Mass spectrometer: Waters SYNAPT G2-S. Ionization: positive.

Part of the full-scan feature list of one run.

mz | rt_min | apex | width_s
138.089 | 16.21 | 2.8e2 | 17
199.178 | 16.22 | 4.8e2 | 19
395.162 | 16.22 | 4.7e2 | 113
418.239 | 16.22 | 4.6e2 | 17
407.182 | 16.22 | 4.6e2 | 29
333.065 | 16.22 | 4.4e2 | 10
419.117 | 16.22 | 4.2e2 | 47
147.009 | 16.22 | 4.2e2 | 23
540.152 | 16.22 | 3.3e2 | 37
725.511 | 16.22 | 3.1e2 | 37
308.095 | 16.22 | 3.1e2 | 11
457.159 | 16.22 | 2.7e2 | 8
185.060 | 16.24 | 4.0e2 | 71
371.060 | 16.24 | 3.9e2 | 56
300.212 | 16.24 | 2.8e2 | 12
810.744 | 16.24 | 2.8e2 | 8
151.114 | 16.24 | 2.8e2 | 18
357.068 | 16.26 | 5.3e2 | 16
618.338 | 16.26 | 4.2e2 | 17
272.091 | 16.26 | 4.2e2 | 68
297.140 | 16.26 | 3.7e2 | 55
664.450 | 16.26 | 3.1e2 | 8
260.089 | 16.26 | 2.8e2 | 6
354.279 | 16.26 | 2.8e2 | 5
329.100 | 16.27 | 5.3e2 | 11
600.460 | 16.27 | 4.4e2 | 13
351.151 | 16.27 | 4.1e2 | 16
240.060 | 16.27 | 3.5e2 | 21
227.181 | 16.29 | 4.4e2 | 40
118.064 | 16.29 | 3.9e2 | 45
265.019 | 16.29 | 3.3e2 | 12
332.110 | 16.29 | 3.2e2 | 17
198.110 | 16.29 | 3.1e2 | 25
305.061 | 16.31 | 4.4e2 | 38
793.661 | 16.31 | 4.0e2 | 93
306.046 | 16.31 | 3.9e2 | 7
349.127 | 16.31 | 3.9e2 | 8
303.084 | 16.31 | 3.2e2 | 20
492.177 | 16.31 | 2.9e2 | 20
259.058 | 16.33 | 5.2e2 | 22
285.214 | 16.33 | 4.8e2 | 22
429.234 | 16.33 | 4.2e2 | 28
710.195 | 16.33 | 3.8e2 | 4
233.044 | 16.33 | 3.6e2 | 35
324.982 | 16.33 | 3.4e2 | 27
413.260 | 16.33 | 3.3e2 | 31
349.137 | 16.33 | 3.1e2 | 9
353.126 | 16.34 | 4.9e2 | 27
387.092 | 16.34 | 4.8e2 | 42
457.154 | 16.34 | 4.7e2 | 71
400.982 | 16.34 | 4.5e2 | 15
417.162 | 16.34 | 3.4e2 | 32
409.176 | 16.34 | 3.1e2 | 9
228.117 | 16.34 | 2.8e2 | 10
764.629 | 16.36 | 4.6e2 | 18
417.102 | 16.36 | 4.5e2 | 30
637.961 | 16.36 | 3.8e2 | 14
173.078 | 16.36 | 3.6e2 | 11
204.099 | 16.36 | 3.3e2 | 52
393.241 | 16.38 | 5.5e2 | 9
332.352 | 16.38 | 5.5e2 | 21
332.059 | 16.38 | 5.3e2 | 22
316.081 | 16.38 | 4.8e2 | 12
363.306 | 16.38 | 4.7e2 | 103
335.136 | 16.38 | 4.6e2 | 72
377.091 | 16.38 | 4.5e2 | 56
360.333 | 16.38 | 4.2e2 | 23
286.307 | 16.38 | 4.1e2 | 45
379.136 | 16.38 | 3.8e2 | 9
139.075 | 16.38 | 3.4e2 | 9
332.054 | 16.39 | 5.6e2 | 10
468.383 | 16.39 | 4.1e2 | 50
252.120 | 16.39 | 3.6e2 | 26
374.373 | 16.39 | 3.5e2 | 16
623.295 | 16.39 | 3.1e2 | 22
343.988 | 16.42 | 4.5e2 | 58
388.061 | 16.42 | 3.4e2 | 12
360.123 | 16.42 | 3.4e2 | 27
529.509 | 16.42 | 3.1e2 | 6
845.676 | 16.42 | 3.1e2 | 7
337.138 | 16.42 | 3.0e2 | 11
347.072 | 16.42 | 2.8e2 | 15
190.141 | 16.44 | 3.8e2 | 24
796.727 | 16.44 | 3.0e2 | 6
297.042 | 16.46 | 5.2e2 | 39
440.170 | 16.46 | 4.1e2 | 15
166.084 | 16.46 | 3.6e2 | 25
249.140 | 16.46 | 3.1e2 | 8
308.021 | 16.46 | 2.9e2 | 41
520.132 | 16.47 | 3.8e2 | 13
415.146 | 16.47 | 3.6e2 | 34
526.425 | 16.47 | 3.2e2 | 35
489.311 | 16.47 | 3.0e2 | 29
783.134 | 16.49 | 3.6e2 | 7
659.468 | 16.49 | 3.3e2 | 12
323.192 | 16.49 | 3.3e2 | 9
387.120 | 16.51 | 5.2e2 | 36
531.525 | 16.51 | 4.2e2 | 68
578.118 | 16.51 | 3.6e2 | 8
319.124 | 16.51 | 2.8e2 | 15
